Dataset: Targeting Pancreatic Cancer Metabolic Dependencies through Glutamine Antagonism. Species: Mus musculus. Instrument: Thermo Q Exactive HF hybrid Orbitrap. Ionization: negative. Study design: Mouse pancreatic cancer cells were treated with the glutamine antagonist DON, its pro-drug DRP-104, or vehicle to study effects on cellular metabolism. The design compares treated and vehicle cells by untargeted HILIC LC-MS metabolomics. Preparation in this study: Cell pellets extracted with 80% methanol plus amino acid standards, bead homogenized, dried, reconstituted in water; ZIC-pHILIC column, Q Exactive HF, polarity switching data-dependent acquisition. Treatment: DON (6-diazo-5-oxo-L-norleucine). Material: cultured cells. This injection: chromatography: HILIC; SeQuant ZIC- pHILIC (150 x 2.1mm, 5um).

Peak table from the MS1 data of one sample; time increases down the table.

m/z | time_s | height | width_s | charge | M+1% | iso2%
580.310 | 1482 | 2.6e5 | 18 | 2 | 75 | -
692.778 | 1482 | 2.5e5 | 23 | - | - | -
78.107 | 1482 | 2.5e5 | 18 | - | - | -
294.903 | 1484 | 6.0e7 | 30 | 1 | 2 | 1
268.924 | 1484 | 5.4e7 | 31 | 1 | 1 | 1
347.885 | 1484 | 3.7e7 | 25 | 1 | 3 | -
612.795 | 1484 | 1.3e7 | 21 | 1 | 6 | 2
140.977 | 1484 | 9.2e6 | 49 | - | - | -
312.913 | 1484 | 3.8e6 | 32 | 1 | 4 | -
453.848 | 1484 | 2.8e6 | 21 | 1 | 7 | -
824.721 | 1484 | 2.4e6 | 21 | 1 | 11 | 7
96.987 | 1484 | 2.3e6 | 44 | - | - | -
348.386 | 1484 | 2.0e6 | 23 | 2 | 50 | -
144.974 | 1484 | 1.6e6 | 21 | - | - | -
78.084 | 1484 | 6.6e5 | 14 | - | - | -
301.503 | 1484 | 4.6e5 | 10 | - | - | -
441.026 | 1484 | 4.2e5 | 16 | - | - | -
791.735 | 1484 | 4.0e5 | 14 | - | - | -
586.815 | 1484 | 2.3e5 | 23 | - | - | -
162.959 | 1486 | 1.6e8 | 36 | 1 | 1 | 1
228.931 | 1486 | 1.3e8 | 34 | 1 | 2 | -
400.867 | 1486 | 1.0e8 | 26 | 1 | 3 | 1
334.896 | 1486 | 8.9e7 | 30 | 1 | 2 | 1
122.966 | 1486 | 4.6e7 | 38 | 1 | 1 | -
188.938 | 1486 | 4.0e7 | 36 | 1 | 2 | 1
367.881 | 1486 | 4.0e7 | 23 | 1 | 3 | -
440.860 | 1486 | 3.5e7 | 28 | 1 | 3 | 2
506.831 | 1486 | 1.6e7 | 25 | 1 | 4 | 2
100.984 | 1486 | 1.4e7 | 30 | - | - | -
546.823 | 1486 | 8.4e6 | 25 | 1 | 7 | 3
314.899 | 1486 | 3.6e6 | 25 | 1 | 3 | -
559.812 | 1486 | 3.0e6 | 18 | 1 | 7 | -
579.808 | 1486 | 2.4e6 | 16 | 1 | 8 | -
368.383 | 1486 | 2.3e6 | 21 | 2 | 49 | -
80.010 | 1486 | 2.3e6 | 42 | - | - | -
401.368 | 1486 | 2.1e6 | 20 | - | - | -
632.790 | 1486 | 2.0e6 | 20 | 1 | 11 | -
665.776 | 1486 | 1.7e6 | 18 | 1 | 11 | -
526.826 | 1486 | 1.4e6 | 20 | 1 | 7 | -
294.813 | 1486 | 9.0e5 | 24 | - | - | -
145.982 | 1486 | 8.9e5 | 34 | - | - | -
387.877 | 1486 | 8.2e5 | 23 | - | - | -
268.845 | 1486 | 8.0e5 | 22 | - | - | -
295.404 | 1486 | 7.0e5 | 23 | - | - | -
652.786 | 1486 | 6.5e5 | 21 | - | - | -
771.739 | 1486 | 6.3e5 | 14 | 1 | 13 | -
78.096 | 1486 | 6.0e5 | 10 | - | - | -
78.073 | 1486 | 5.7e5 | 8 | - | - | -
347.769 | 1486 | 5.1e5 | 25 | - | - | -
488.021 | 1486 | 4.5e5 | 20 | - | - | -
454.351 | 1486 | 3.5e5 | 22 | - | - | -
165.972 | 1486 | 2.3e5 | 14 | - | - | -
185.975 | 1486 | 2.3e5 | 24 | - | - | -
202.952 | 1488 | 4.3e6 | 32 | - | - | -
480.851 | 1488 | 2.0e6 | 26 | - | - | -
685.772 | 1488 | 1.4e6 | 20 | 1 | 11 | -
930.684 | 1488 | 7.0e5 | 21 | - | - | -
738.753 | 1488 | 6.9e5 | 20 | 1 | 16 | -
354.891 | 1488 | 6.2e5 | 22 | - | - | -
613.296 | 1488 | 5.4e5 | 18 | - | - | -
246.941 | 1488 | 4.7e5 | 30 | - | - | -
242.944 | 1488 | 3.9e5 | 28 | - | - | -
666.278 | 1488 | 3.7e5 | 12 | - | - | -
484.848 | 1488 | 3.6e5 | 24 | - | - | -
101.003 | 1488 | 3.0e5 | 14 | - | - | -
78.092 | 1488 | 2.3e5 | 12 | - | - | -
122.024 | 1488 | 2.3e5 | 8 | - | - | -
162.997 | 1490 | 3.3e6 | 24 | - | - | -
78.098 | 1490 | 4.7e5 | 10 | - | - | -
348.004 | 1490 | 4.6e5 | 24 | - | - | -
488.030 | 1490 | 4.3e5 | 33 | - | - | -
560.314 | 1490 | 4.0e5 | 20 | - | - | -
78.087 | 1490 | 3.5e5 | 8 | - | - | -
122.010 | 1490 | 2.8e5 | 12 | - | - | -
844.717 | 1490 | 2.7e5 | 18 | - | - | -
683.437 | 1490 | 2.4e5 | 22 | - | - | -
122.011 | 1492 | 6.0e5 | 10 | - | - | -
122.032 | 1492 | 5.0e5 | 9 | - | - | -
78.075 | 1492 | 4.7e5 | 6 | - | - | -
78.086 | 1492 | 4.4e5 | 9 | - | - | -
122.008 | 1494 | 7.9e5 | 5 | - | - | -
78.097 | 1494 | 4.9e5 | 10 | - | - | -
335.004 | 1496 | 7.1e5 | 12 | - | - | -
78.074 | 1496 | 4.7e5 | 10 | - | - | -
122.031 | 1496 | 4.3e5 | 11 | - | - | -
78.085 | 1496 | 3.4e5 | 9 | - | - | -
367.751 | 1496 | 2.6e5 | 23 | - | - | -
228.868 | 1497 | 1.6e6 | 11 | - | - | -
228.993 | 1497 | 1.6e6 | 8 | - | - | -
122.991 | 1497 | 8.9e5 | 9 | - | - | -
122.941 | 1497 | 8.6e5 | 11 | - | - | -
334.783 | 1497 | 8.0e5 | 7 | - | - | -
400.719 | 1497 | 7.6e5 | 7 | - | - | -
401.010 | 1497 | 6.6e5 | 9 | - | - | -
294.810 | 1497 | 5.8e5 | 7 | - | - | -
269.002 | 1497 | 5.6e5 | 9 | - | - | -
268.843 | 1497 | 5.6e5 | 7 | - | - | -
294.993 | 1497 | 5.5e5 | 9 | - | - | -
188.891 | 1497 | 5.3e5 | 11 | - | - | -
121.986 | 1497 | 4.4e5 | 10 | - | - | -
368.006 | 1497 | 2.6e5 | 16 | - | - | -
347.765 | 1497 | 2.6e5 | 10 | - | - | -
440.689 | 1497 | 2.5e5 | 28 | - | - | -
190.943 | 1497 | 2.3e5 | 36 | - | - | -
100.966 | 1497 | 2.3e5 | 30 | - | - | -
122.008 | 1499 | 5.8e5 | 14 | - | - | -
78.086 | 1499 | 3.5e5 | 11 | - | - | -
162.997 | 1500 | 2.2e6 | 7 | - | - | -
228.995 | 1500 | 1.4e6 | 15 | - | - | -
122.942 | 1500 | 6.2e5 | 8 | - | - | -
78.096 | 1500 | 2.9e5 | 12 | - | - | -
122.030 | 1500 | 2.5e5 | 13 | - | - | -
78.074 | 1500 | 2.2e5 | 7 | - | - | -
268.845 | 1502 | 4.3e5 | 9 | - | - | -
294.812 | 1502 | 4.0e5 | 8 | - | - | -
162.997 | 1504 | 1.6e6 | 6 | - | - | -
268.842 | 1506 | 2.7e5 | 7 | - | - | -
162.922 | 1509 | 7.7e5 | 5 | - | - | -
122.991 | 1511 | 4.2e5 | 8 | - | - | -
172.957 | 1533 | 6.7e5 | 28 | - | - | -
154.946 | 1535 | 2.5e5 | 18 | - | - | -
244.905 | 1537 | 3.1e5 | 10 | - | - | -
204.913 | 1542 | 3.3e5 | 13 | - | - | -
138.940 | 1552 | 4.8e5 | 29 | - | - | -
220.887 | 1556 | 6.8e5 | 44 | - | - | -
116.958 | 1559 | 4.2e6 | 31 | - | - | -
95.984 | 1559 | 2.0e6 | 29 | 1 | 1 | 7
72.969 | 1559 | 1.9e6 | 29 | - | - | -
236.861 | 1559 | 1.4e6 | 22 | 1 | 1 | 18
160.948 | 1559 | 9.6e5 | 33 | 1 | 1 | 2
154.914 | 1559 | 7.2e5 | 21 | 1 | 0 | 5
198.905 | 1559 | 3.9e5 | 18 | - | - | -
139.974 | 1559 | 3.4e5 | 24 | - | - | -
118.956 | 1559 | 3.0e5 | 24 | - | - | -
292.827 | 1559 | 2.2e5 | 25 | - | - | -
204.913 | 1592 | 2.9e5 | 28 | - | - | -
244.905 | 1596 | 2.6e5 | 31 | - | - | -
